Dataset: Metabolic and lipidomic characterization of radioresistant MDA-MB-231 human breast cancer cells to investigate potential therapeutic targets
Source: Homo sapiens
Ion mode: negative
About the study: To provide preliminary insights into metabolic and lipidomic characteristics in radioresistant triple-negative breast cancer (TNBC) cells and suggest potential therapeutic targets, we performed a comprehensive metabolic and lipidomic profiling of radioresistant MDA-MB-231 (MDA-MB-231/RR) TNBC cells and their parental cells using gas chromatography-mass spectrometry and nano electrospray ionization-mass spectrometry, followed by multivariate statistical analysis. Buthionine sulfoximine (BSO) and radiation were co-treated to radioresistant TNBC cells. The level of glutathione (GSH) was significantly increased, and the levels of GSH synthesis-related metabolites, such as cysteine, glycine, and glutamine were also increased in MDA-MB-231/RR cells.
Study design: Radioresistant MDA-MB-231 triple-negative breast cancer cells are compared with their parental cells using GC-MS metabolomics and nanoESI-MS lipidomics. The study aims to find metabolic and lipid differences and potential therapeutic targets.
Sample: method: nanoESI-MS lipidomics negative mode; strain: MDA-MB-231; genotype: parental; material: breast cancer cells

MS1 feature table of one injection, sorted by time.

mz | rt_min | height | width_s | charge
1038.2 | 1.47 | 2.6e3 | 11 | -
911.6 | 1.47 | 2.2e3 | 4 | -
693.6 | 1.47 | 2.1e3 | 5 | -
758.2 | 1.48 | 4.8e3 | 11 | -
594.9 | 1.48 | 4.4e3 | 1 | -
567.4 | 1.48 | 3.6e3 | 8 | -
551.1 | 1.48 | 3.3e3 | 8 | -
551.2 | 1.48 | 3.0e3 | 10 | -
600.0 | 1.48 | 2.7e3 | 9 | -
1038.4 | 1.48 | 2.6e3 | 4 | -
1066.8 | 1.48 | 2.5e3 | 3 | -
537.9 | 1.48 | 4.2e3 | 5 | -
552.2 | 1.48 | 3.5e3 | 6 | -
777.5 | 1.48 | 2.4e3 | 10 | -
1036.3 | 1.48 | 2.1e3 | 3 | -
590.3 | 1.48 | 3.9e3 | 4 | -
634.2 | 1.48 | 3.0e3 | 6 | -
569.5 | 1.48 | 2.7e3 | 2 | -
1041.6 | 1.48 | 2.7e3 | 11 | -
749.5 | 1.48 | 2.4e3 | 5 | 1
784.5 | 1.48 | 4.0e3 | 13 | -
716.5 | 1.48 | 3.2e3 | 8 | -
792.5 | 1.48 | 2.6e3 | 5 | 1
570.1 | 1.48 | 2.3e3 | 2 | -
609.5 | 1.48 | 4.5e3 | 7 | -
613.7 | 1.48 | 3.1e3 | 3 | -
1042.1 | 1.48 | 2.9e3 | 4 | -
508.4 | 1.48 | 2.5e3 | 2 | -
1013.7 | 1.48 | 2.5e3 | 3 | 1
599.1 | 1.48 | 2.1e3 | 5 | -
615.5 | 1.49 | 3.9e3 | 6 | -
576.1 | 1.49 | 3.7e3 | 3 | -
833.9 | 1.49 | 3.4e3 | 2 | -
581.2 | 1.49 | 3.2e3 | 5 | -
804.6 | 1.49 | 3.1e3 | 5 | -
746.5 | 1.49 | 3.1e3 | 5 | -
746.7 | 1.49 | 2.7e3 | 1 | -
774.5 | 1.49 | 2.7e3 | 6 | -
576.6 | 1.49 | 2.6e3 | 2 | -
871.6 | 1.49 | 2.5e3 | 3 | 1
1086.5 | 1.49 | 2.2e3 | 2 | -
582.0 | 1.49 | 3.6e3 | 1 | -
552.2 | 1.49 | 3.6e3 | 5 | -
593.1 | 1.49 | 3.5e3 | 4 | -
750.5 | 1.49 | 3.2e3 | 5 | 1
1087.7 | 1.49 | 2.8e3 | 4 | -
1095.6 | 1.49 | 2.4e3 | 6 | -
775.8 | 1.49 | 2.3e3 | 2 | -
600.1 | 1.49 | 3.3e3 | 11 | -
811.3 | 1.49 | 2.2e3 | 9 | -
1089.0 | 1.49 | 2.2e3 | 11 | -
565.7 | 1.49 | 5.1e3 | 5 | -
580.1 | 1.49 | 4.0e3 | 6 | -
630.1 | 1.49 | 2.5e3 | 5 | -
610.6 | 1.50 | 5.5e3 | 3 | -
863.8 | 1.50 | 4.6e3 | 1 | -
861.6 | 1.50 | 4.4e3 | 10 | 1
831.4 | 1.50 | 2.9e3 | 7 | -
533.1 | 1.50 | 2.3e3 | 4 | -
1037.5 | 1.50 | 2.2e3 | 1 | -
763.2 | 1.50 | 2.2e3 | 5 | -
886.8 | 1.50 | 4.0e3 | 1 | -
583.7 | 1.50 | 3.2e3 | 1 | -
749.7 | 1.50 | 2.7e3 | 1 | -
838.5 | 1.50 | 2.5e3 | 5 | -
614.1 | 1.50 | 4.5e3 | 5 | -
591.7 | 1.50 | 3.2e3 | 2 | -
821.6 | 1.50 | 2.3e3 | 3 | -
623.2 | 1.50 | 2.2e3 | 9 | -
511.3 | 1.50 | 3.6e3 | 1 | -
810.1 | 1.50 | 3.2e3 | 12 | -
862.6 | 1.50 | 2.5e3 | 8 | -
620.1 | 1.50 | 2.2e3 | 7 | -
778.4 | 1.50 | 2.1e3 | 3 | -
558.8 | 1.51 | 5.4e3 | 8 | -
595.9 | 1.51 | 5.2e3 | 2 | -
789.5 | 1.51 | 5.1e3 | 3 | 1
607.0 | 1.51 | 4.5e3 | 6 | -
613.4 | 1.51 | 3.5e3 | 10 | -
1066.0 | 1.51 | 2.9e3 | 25 | -
766.6 | 1.51 | 2.8e3 | 7 | -
630.2 | 1.51 | 2.7e3 | 10 | -
750.6 | 1.51 | 2.3e3 | 4 | -
1063.0 | 1.51 | 2.1e3 | 1 | -
643.1 | 1.51 | 2.1e3 | 6 | -
509.0 | 1.51 | 5.2e3 | 9 | -
539.0 | 1.51 | 4.9e3 | 14 | -
561.5 | 1.51 | 3.7e3 | 1 | -
550.4 | 1.51 | 3.7e3 | 3 | -
590.1 | 1.51 | 3.5e3 | 7 | -
578.9 | 1.51 | 3.2e3 | 6 | -
873.6 | 1.51 | 2.5e3 | 4 | -
625.9 | 1.51 | 2.4e3 | 3 | -
617.4 | 1.51 | 2.1e3 | 2 | -
718.6 | 1.51 | 5.2e3 | 4 | -
612.2 | 1.51 | 4.6e3 | 8 | -
511.0 | 1.51 | 4.6e3 | 7 | -
593.6 | 1.51 | 4.3e3 | 1 | -
833.4 | 1.51 | 3.4e3 | 6 | -
777.7 | 1.51 | 2.7e3 | 2 | -
1038.4 | 1.51 | 2.3e3 | 1 | -
624.7 | 1.51 | 2.2e3 | 3 | -
864.6 | 1.51 | 3.1e3 | 5 | 1
816.4 | 1.51 | 2.6e3 | 11 | -
1056.4 | 1.51 | 2.2e3 | 2 | -
775.6 | 1.51 | 3.6e3 | 5 | -
538.7 | 1.51 | 3.4e3 | 3 | -
1066.2 | 1.51 | 3.4e3 | 1 | 1
618.1 | 1.51 | 3.1e3 | 4 | -
762.5 | 1.51 | 2.8e3 | 6 | -
1042.4 | 1.51 | 2.8e3 | 13 | -
633.6 | 1.51 | 2.5e3 | 5 | -
818.4 | 1.52 | 5.0e3 | 5 | -
790.5 | 1.52 | 4.6e3 | 3 | -
576.3 | 1.52 | 2.9e3 | 1 | -
844.4 | 1.52 | 2.8e3 | 2 | -
642.0 | 1.52 | 2.7e3 | 11 | -
820.4 | 1.52 | 2.3e3 | 7 | -
879.3 | 1.52 | 2.2e3 | 2 | -
1014.7 | 1.52 | 2.2e3 | 3 | -
596.6 | 1.52 | 5.0e3 | 2 | -
634.1 | 1.52 | 2.5e3 | 6 | -
811.7 | 1.52 | 2.3e3 | 4 | -
804.6 | 1.52 | 2.1e3 | 1 | -
607.7 | 1.52 | 4.5e3 | 4 | -
626.2 | 1.52 | 3.6e3 | 8 | 1
1040.5 | 1.52 | 3.1e3 | 10 | -
581.6 | 1.52 | 2.7e3 | 2 | -
809.9 | 1.52 | 2.4e3 | 3 | -
792.6 | 1.52 | 2.3e3 | 6 | -
863.3 | 1.52 | 4.8e3 | 2 | -
606.2 | 1.52 | 2.9e3 | 9 | -
620.0 | 1.52 | 2.4e3 | 5 | -
1036.4 | 1.52 | 2.1e3 | 4 | -
1058.6 | 1.52 | 2.1e3 | 6 | -
592.1 | 1.52 | 5.1e3 | 6 | -
831.9 | 1.52 | 3.1e3 | 13 | -
558.0 | 1.52 | 2.9e3 | 2 | -
748.4 | 1.53 | 4.6e3 | 1 | -
745.5 | 1.53 | 2.7e3 | 7 | -
812.4 | 1.53 | 2.6e3 | 4 | 1
806.1 | 1.53 | 2.5e3 | 7 | -
628.2 | 1.53 | 2.4e3 | 5 | -
578.0 | 1.53 | 5.1e3 | 5 | -
1066.9 | 1.53 | 3.8e3 | 4 | -
560.3 | 1.53 | 3.4e3 | 3 | -
1065.6 | 1.53 | 2.5e3 | 11 | -
840.7 | 1.53 | 2.5e3 | 2 | -
508.2 | 1.53 | 2.5e3 | 4 | -
861.2 | 1.53 | 2.2e3 | 1 | -
1030.9 | 1.53 | 2.7e3 | 4 | -
606.0 | 1.53 | 2.6e3 | 3 | -
844.3 | 1.53 | 2.3e3 | 1 | -
819.7 | 1.53 | 2.3e3 | 1 | -
793.5 | 1.53 | 2.3e3 | 4 | -
556.2 | 1.53 | 2.3e3 | 5 | -
865.5 | 1.53 | 2.2e3 | 1 | -
1060.1 | 1.53 | 2.1e3 | 2 | 1
592.5 | 1.53 | 3.4e3 | 1 | -
722.5 | 1.53 | 2.4e3 | 9 | -
836.6 | 1.54 | 3.4e3 | 3 | -
883.6 | 1.54 | 3.2e3 | 6 | -
790.0 | 1.54 | 2.9e3 | 2 | -
1070.1 | 1.54 | 2.2e3 | 3 | -
583.7 | 1.54 | 3.3e3 | 2 | -
1066.3 | 1.54 | 3.2e3 | 14 | -
595.7 | 1.54 | 3.2e3 | 3 | -
836.9 | 1.54 | 2.8e3 | 2 | -
581.2 | 1.54 | 2.7e3 | 3 | -
1064.5 | 1.54 | 2.7e3 | 15 | -
1088.7 | 1.54 | 2.5e3 | 2 | -
631.3 | 1.54 | 2.3e3 | 2 | -
820.5 | 1.54 | 2.2e3 | 8 | -
508.6 | 1.54 | 3.6e3 | 1 | -
600.0 | 1.54 | 2.8e3 | 7 | -
859.8 | 1.54 | 2.6e3 | 1 | 1
744.6 | 1.54 | 2.4e3 | 5 | -
553.1 | 1.54 | 2.2e3 | 5 | -
859.6 | 1.54 | 2.1e3 | 6 | 1
539.2 | 1.54 | 4.6e3 | 3 | -
580.2 | 1.54 | 4.0e3 | 10 | -
746.6 | 1.54 | 2.5e3 | 2 | -
634.9 | 1.54 | 2.5e3 | 6 | -
1061.9 | 1.54 | 2.1e3 | 4 | -
857.6 | 1.54 | 2.1e3 | 5 | -
831.5 | 1.54 | 3.1e3 | 12 | 1
844.3 | 1.54 | 2.5e3 | 7 | -
549.6 | 1.54 | 2.5e3 | 7 | -
533.0 | 1.54 | 2.4e3 | 11 | -
1039.5 | 1.54 | 2.3e3 | 5 | -
582.4 | 1.55 | 5.1e3 | 14 | -
538.3 | 1.55 | 4.9e3 | 4 | -
589.0 | 1.55 | 3.8e3 | 9 | -
632.9 | 1.55 | 3.4e3 | 16 | -
1063.8 | 1.55 | 2.9e3 | 9 | -
1039.1 | 1.55 | 2.4e3 | 11 | -
862.5 | 1.55 | 2.3e3 | 3 | -
601.1 | 1.55 | 2.2e3 | 4 | -
556.8 | 1.55 | 3.4e3 | 6 | -
719.6 | 1.55 | 3.1e3 | 6 | -
